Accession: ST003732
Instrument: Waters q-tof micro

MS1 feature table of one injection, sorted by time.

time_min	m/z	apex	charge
8.49	1008.895	2.1e3	1
8.50	860.787	2.0e3	-
8.50	551.500	1.6e3	1
8.50	997.899	1.4e3	-
8.50	551.509	2.3e3	-
8.50	326.375	1.5e3	-
8.50	186.222	1.4e3	-
8.52	927.750	1.7e3	1
8.52	965.800	1.5e3	1
8.53	961.819	3.9e3	-
8.53	1003.799	1.4e3	1
8.53	721.506	3.4e3	-
8.53	944.860	3.4e3	-
8.54	885.769	2.9e3	1
8.54	370.351	2.3e3	-
8.54	962.822	2.2e3	-
8.54	971.865	1.8e3	-
8.54	940.783	1.4e3	-
8.54	888.830	1.9e3	-
8.54	987.826	1.7e3	1
8.54	708.507	1.5e3	1
8.55	867.780	1.1e4	1
8.55	845.798	2.2e3	-
8.55	903.847	4.2e3	-
8.55	939.772	2.7e3	1
8.55	890.840	2.7e3	1
8.55	923.804	3.4e3	1
8.55	589.552	2.4e3	-
8.56	889.835	2.4e3	-
8.56	869.778	2.0e3	-
8.56	946.882	1.7e3	-
8.56	918.847	8.9e3	-
8.56	891.839	1.4e3	-
8.56	888.836	2.1e3	-
8.57	899.744	2.2e3	-
8.57	564.559	1.8e3	-
8.57	1009.891	1.6e3	-
8.57	960.853	1.7e3	-
8.57	877.831	7.5e3	-
8.57	859.741	3.6e3	-
8.58	864.830	6.1e3	1
8.58	1008.893	2.9e3	-
8.58	820.768	1.8e3	1
8.58	748.694	1.7e3	1
8.58	897.787	5.3e3	1
8.58	820.780	2.7e3	-
8.59	868.772	2.5e3	-
8.59	839.813	1.9e3	-
8.59	551.500	1.6e3	-
8.59	793.763	5.3e3	1
8.59	565.550	2.8e3	1
8.59	983.870	1.6e3	-
8.60	851.815	5.7e3	-
8.60	831.718	8.9e3	1
8.60	913.760	3.0e3	1
8.61	866.818	6.1e3	-
8.61	887.745	2.0e3	-
8.61	722.508	1.8e3	-
8.61	871.771	2.5e3	1
8.62	892.842	3.4e3	-
8.62	914.849	3.0e3	-
8.64	961.807	2.1e3	-
8.64	888.833	1.8e3	-
8.64	894.798	1.6e3	-
8.64	963.834	7.4e3	1
8.64	989.849	2.2e3	-
8.64	301.141	1.9e3	-
8.65	979.811	7.9e3	1
8.65	939.838	3.3e3	-
8.65	999.904	2.9e3	1
8.65	1005.823	2.5e3	-
8.65	984.895	5.0e3	1
8.65	919.802	1.7e3	-
8.66	1031.839	1.4e3	-
8.66	1006.823	1.9e3	1
8.66	935.778	1.7e3	-
8.66	973.888	5.0e3	1
8.67	915.853	1.7e3	-
8.67	990.852	1.5e3	-
8.67	338.342	3.5e3	-
8.67	1010.911	2.4e3	1
8.68	664.450	2.0e3	-
8.69	935.878	3.6e3	-
8.69	947.875	7.8e3	1
8.70	949.893	1.6e3	-
8.70	1036.910	1.6e3	-
8.71	149.034	1.7e3	-
8.71	708.505	1.6e3	-
8.71	1036.925	1.5e3	-
8.71	888.828	1.5e3	-
8.72	921.859	7.4e3	1
8.72	1011.912	1.5e3	1
8.74	912.799	2.3e3	-
8.74	972.886	1.7e3	-
8.74	959.887	1.9e3	-
8.74	301.141	1.8e3	1
8.75	932.870	2.4e3	-
8.76	951.836	1.9e3	1
8.76	946.878	2.3e3	-
8.76	895.802	1.9e3	1
8.76	911.769	1.7e3	-
8.76	968.816	1.5e3	-
8.76	967.810	1.4e3	1
8.77	896.820	1.5e3	-
8.77	920.865	3.0e3	-
8.78	892.861	2.3e3	-
8.79	890.851	2.6e3	-
8.79	847.815	2.5e3	-
8.79	864.838	1.1e4	1
8.79	885.770	9.3e3	1
8.79	905.862	3.6e3	-
8.79	591.571	3.4e3	-
8.79	847.806	2.3e3	1
8.79	920.853	2.1e3	-
8.81	369.352	6.2e3	1
8.81	866.845	4.5e3	1
8.81	776.727	1.5e3	-
8.81	565.556	1.0e4	1
8.81	859.752	8.6e3	1
8.81	879.849	4.6e3	1
8.81	821.798	3.7e3	1
8.81	537.525	1.8e3	-
8.81	1007.825	1.5e3	-
8.82	894.852	2.5e3	-
8.82	708.510	1.6e3	-
8.84	991.866	6.0e3	1
8.84	1012.925	3.8e3	1
8.84	1027.939	2.2e3	1
8.84	1007.839	6.1e3	1
8.84	722.510	1.8e3	-
8.84	1116.989	2.0e3	1
8.84	1033.856	2.0e3	-
8.85	987.914	9.4e3	1
8.85	854.775	1.4e3	-
8.85	1002.922	2.7e3	1
8.85	565.565	1.5e3	-
8.85	965.851	9.9e3	1
8.85	1065.957	2.0e3	-
8.86	981.826	9.7e3	1
8.86	1090.979	3.0e3	1
8.87	1001.922	3.5e3	-
8.87	1095.931	1.4e3	-
8.87	963.907	1.7e3	-
8.87	941.828	1.4e3	-
8.88	1111.907	1.6e3	1
8.88	1038.941	1.6e3	-
8.88	1064.960	2.4e3	-
8.89	939.837	6.9e3	1
8.89	955.810	6.7e3	1
8.89	975.910	2.9e3	1
8.90	1013.941	1.7e3	-
8.90	914.816	1.5e3	-
8.91	722.510	2.3e3	-
8.92	913.823	4.9e3	1
8.92	1038.945	1.6e3	-
8.92	929.796	6.0e3	1
8.92	950.891	1.4e3	1
8.95	974.910	2.4e3	-
8.95	960.908	1.7e3	-
8.95	326.378	1.7e3	-
8.99	948.900	2.7e3	-
8.99	897.821	2.2e3	1
8.99	913.793	2.0e3	-
8.99	914.813	1.5e3	-
8.99	195.123	1.4e3	-
8.99	892.863	2.2e3	-
8.99	923.878	1.7e3	-
9.01	871.809	3.8e3	1
9.01	593.587	2.5e3	-
9.01	1061.885	1.5e3	-
9.02	1035.873	3.5e3	1
9.02	887.778	3.2e3	1
9.02	907.877	1.7e3	-
9.02	866.853	5.7e3	1
9.02	893.866	1.5e3	-
9.02	1019.894	4.0e3	1
9.02	1040.956	3.6e3	-
9.02	887.786	2.7e3	1
9.03	1014.944	1.0e4	1
9.03	1092.990	5.9e3	1
9.03	1123.966	2.7e3	1
9.03	1146.026	2.6e3	1
9.03	1097.946	2.4e3	1
9.03	1019.904	4.1e3	-
9.03	752.726	1.7e3	1
9.03	1149.976	1.4e3	-
9.04	1041.961	2.8e3	1
9.04	1113.921	2.3e3	1
9.04	993.884	8.3e3	1
9.04	1119.006	5.3e3	1
9.04	856.791	3.6e3	1
9.04	1145.026	2.6e3	-
9.04	995.910	1.7e3	-
9.04	1009.857	6.4e3	1
9.04	995.868	1.6e3	-
9.05	1066.975	3.5e3	1
9.05	1029.952	3.0e3	1
9.05	1139.935	2.4e3	1
9.05	903.743	1.9e3	-
9.05	1071.933	1.7e3	-
9.06	882.805	5.5e3	1
9.06	903.734	2.0e3	1
9.06	991.942	2.0e3	-
9.06	995.887	1.8e3	-
9.06	1030.970	1.6e3	-
9.07	936.887	1.6e3	-
9.08	1003.936	2.8e3	1
9.08	967.868	7.0e3	1
9.08	983.841	7.0e3	1
9.10	181.034	1.4e3	-
9.10	936.896	9.8e3	1
9.10	941.853	4.6e3	1
9.10	957.824	4.4e3	1
9.10	326.379	1.4e3	-
9.13	1002.943	1.9e3	-
9.16	920.904	1.6e3	-
9.17	976.928	2.8e3	-
9.17	981.888	1.4e3	1
9.18	977.928	3.3e3	1
9.19	993.947	1.7e3	-
9.19	1063.905	2.7e3	-
9.19	1142.956	1.8e3	1
9.19	1074.933	1.5e3	-
9.19	149.034	1.4e3	-
9.19	1048.930	2.5e3	-
9.20	1121.023	7.6e3	1
9.20	1147.036	4.3e3	1
9.20	1141.951	2.7e3	-
9.20	1018.987	2.2e3	-
9.20	1125.973	2.2e3	-
9.20	1167.966	1.7e3	1
9.21	1042.976	8.9e3	1
9.21	1068.990	5.8e3	1
9.21	1173.057	2.1e3	1
9.21	1151.989	1.6e3	1
9.21	1100.995	1.4e3	-
9.21	1153.008	1.4e3	1
9.21	1095.007	6.4e3	1
9.21	1099.961	2.8e3	1
9.21	1073.946	2.2e3	1
9.21	1064.907	1.7e3	-
9.21	1115.938	1.7e3	1
9.21	1090.925	1.7e3	-
9.21	1127.002	1.7e3	-
9.22	1037.889	4.7e3	-
9.22	1021.916	5.5e3	1
9.23	1038.894	3.0e3	1
9.23	905.754	5.0e3	-
9.23	858.809	2.5e3	1
9.23	1057.984	1.9e3	1
9.23	1074.938	1.4e3	1
9.23	936.888	1.4e3	-
9.23	1018.965	4.9e3	1
9.23	889.778	4.0e3	1
9.24	906.756	2.7e3	1
9.24	992.950	5.9e3	-
9.24	931.768	3.3e3	1
9.24	1032.972	1.5e3	1
9.25	915.800	2.9e3	1
9.26	995.899	7.3e3	1
9.26	1037.867	1.8e3	-
9.26	1011.875	6.1e3	1
9.26	1031.972	2.6e3	-
9.26	993.964	1.7e3	-
9.28	969.882	4.7e3	-
9.28	985.853	3.8e3	1
9.28	1057.986	1.9e3	-
9.28	1056.984	1.5e3	-
9.28	985.886	2.3e3	-
9.28	1005.959	1.8e3	-
9.29	970.877	2.4e3	-
9.29	1056.996	1.5e3	-
9.30	1030.973	2.0e3	-
9.30	326.377	1.5e3	-
9.30	1121.019	1.5e3	1
9.31	990.953	2.2e3	-
9.31	195.122	1.4e3	-
9.33	1004.955	1.6e3	-
9.34	239.149	1.4e3	-
9.34	1127.989	2.2e3	-
9.35	1169.983	1.7e3	-
9.35	1123.037	4.4e3	1
9.35	1117.949	2.9e3	-
9.35	1128.997	1.6e3	1
9.35	1154.012	1.5e3	1
9.35	1176.064	1.4e3	1
9.36	1092.942	4.0e3	1
9.36	1101.976	3.0e3	1
9.36	1149.052	3.0e3	1
9.36	1143.968	2.3e3	1
9.36	979.948	1.5e3	1
9.36	1072.010	1.1e4	1
9.36	1097.023	6.7e3	1
9.36	1113.026	1.5e3	-
9.36	1118.952	2.2e3	1
9.36	1112.036	1.5e3	1
9.37	1075.962	5.6e3	1
9.37	1102.974	2.3e3	1
9.37	1175.068	1.4e3	-
9.37	1091.938	4.4e3	-
9.37	1099.026	2.7e3	-
9.37	1128.003	2.1e3	-
9.37	1065.921	5.7e3	-
9.37	1074.011	1.6e3	1
9.38	1049.946	5.9e3	1
9.38	1066.923	4.2e3	1
9.39	1046.999	4.5e3	1
9.39	1086.016	2.0e3	1
9.40	664.457	2.5e3	-
9.40	1067.917	1.4e3	1
9.41	664.452	2.4e3	-
9.41	1018.974	1.1e4	1
9.41	181.035	1.6e3	-
9.41	860.820	1.5e3	1
9.41	886.838	8.3e3	1
9.41	933.784	4.8e3	1
9.41	1039.906	3.3e3	1
9.41	907.769	3.1e3	1
9.41	891.799	1.6e3	1
9.41	1021.018	1.4e3	-
9.42	917.810	3.8e3	1
9.42	1098.019	1.9e3	-
9.42	1023.930	4.6e3	1
9.42	908.759	1.4e3	-
9.42	1020.980	3.4e3	1
9.42	943.825	1.9e3	-
9.43	959.799	2.1e3	1
9.43	938.870	6.9e3	1
9.43	992.957	6.8e3	1
9.43	997.917	2.3e3	1
9.44	1085.024	3.0e3	1
9.44	1014.885	1.4e3	1
9.44	1061.017	1.5e3	-
9.44	301.141	1.9e3	-
9.44	1149.064	1.5e3	-
9.45	430.914	1.5e3	-
9.46	1060.005	3.1e3	-
9.46	1059.004	2.8e3	-
9.46	1063.959	1.4e3	1
9.48	1032.992	1.7e3	-
9.48	926.866	1.4e3	-
9.50	181.036	1.4e3	-
9.50	664.457	2.7e3	1
9.50	1130.009	2.0e3	1
9.50	1146.972	1.6e3	-
9.51	1119.971	5.5e3	-
9.51	1121.971	1.9e3	-
9.51	1125.055	5.2e3	1
9.51	1151.063	1.8e3	1
9.51	1103.993	5.8e3	1
9.52	1120.972	4.5e3	-
9.52	1140.064	1.8e3	1
9.52	1114.047	2.7e3	1
9.53	1077.979	7.8e3	1
9.53	950.959	1.7e3	-
9.53	1093.952	6.3e3	1
9.55	1067.936	3.2e3	1
9.55	1047.006	1.0e4	1
9.55	1051.963	3.8e3	1
9.55	181.036	1.4e3	-
9.57	916.873	1.4e3	-
9.58	940.886	3.9e3	1
9.58	1113.051	1.8e3	1
9.58	935.795	1.6e3	1
9.58	914.870	4.5e3	1
9.58	1099.059	1.4e3	-
9.59	888.854	4.5e3	-
9.59	1020.993	2.7e3	1
9.59	1087.032	2.3e3	-
9.59	863.839	1.7e3	1
9.60	909.785	1.5e3	-
9.60	967.908	1.8e3	-
9.60	966.901	1.8e3	-
9.60	1087.045	2.7e3	1
9.60	862.842	1.9e3	-
9.60	1091.993	1.4e3	1
9.61	1062.002	1.5e3	1
9.62	430.914	1.6e3	-
9.63	722.517	2.0e3	-
9.63	1154.086	1.6e3	-
9.64	1147.996	3.7e3	1
9.65	1153.084	1.8e3	-
9.65	1132.032	3.7e3	1
9.66	1127.070	7.9e3	1
9.67	1142.077	1.7e3	-
9.67	1143.094	1.7e3	-
9.67	321.320	1.4e3	-
9.67	1121.987	4.7e3	1
9.68	1106.010	5.4e3	1
9.69	1096.974	2.2e3	-
9.69	1075.039	8.1e3	1
9.69	1079.996	3.6e3	1
9.70	1095.974	2.7e3	-
9.70	301.142	2.2e3	-
9.70	326.378	1.4e3	-
9.75	890.879	2.6e3	-
9.75	890.870	2.4e3	-
9.75	195.123	1.7e3	-
9.76	891.871	1.9e3	-
9.76	1059.049	1.6e3	1
